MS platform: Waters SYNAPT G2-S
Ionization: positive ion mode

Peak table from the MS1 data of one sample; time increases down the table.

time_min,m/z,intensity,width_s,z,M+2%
3.97,518.2625,5.4e3,43,1,-
3.97,516.2458,4.2e3,30,-,-
3.97,500.2767,4.1e3,47,1,-
3.97,114.0665,3.5e3,21,-,-
3.97,506.2628,3.2e3,33,-,-
3.97,578.2011,3.2e3,42,1,-
3.97,314.2767,3.0e3,38,-,-
3.97,558.2320,2.9e3,35,-,-
3.97,556.2185,2.6e3,21,-,-
3.97,562.2304,2.1e3,38,-,-
3.97,521.2842,2.0e3,59,-,-
3.97,845.6898,1.8e3,35,-,-
3.97,586.3014,1.6e3,21,-,-
3.97,490.2880,1.3e3,30,-,-
3.97,112.8960,1.2e3,89,-,-
3.97,614.1798,1.1e3,38,-,-
4.03,476.2737,8.0e3,25,1,-
4.03,516.3030,7.1e3,42,1,-
4.03,514.2294,6.6e3,21,-,-
4.03,503.2529,6.4e3,26,1,-
4.03,527.0919,5.8e3,21,-,-
4.03,343.0442,5.6e3,26,-,-
4.03,431.2758,5.5e3,30,-,-
4.03,523.2206,5.3e3,35,1,-
4.03,501.2351,5.0e3,26,-,-
4.03,556.2808,4.5e3,21,1,-
4.03,820.5206,4.5e3,30,-,-
4.03,227.1417,4.2e3,51,-,-
4.03,771.1592,4.1e3,16,-,-
4.03,524.2726,3.8e3,51,1,-
4.03,780.5510,3.7e3,64,-,-
4.03,288.2163,3.5e3,21,-,-
4.03,581.2784,3.2e3,16,-,-
4.03,532.3348,3.1e3,21,-,-
4.03,602.2019,3.1e3,38,1,-
4.03,538.2306,2.6e3,25,-,-
4.03,824.5525,2.5e3,54,1,-
4.03,220.1333,2.3e3,35,-,-
4.03,822.5316,2.0e3,30,-,-
4.03,817.6648,1.8e3,30,-,-
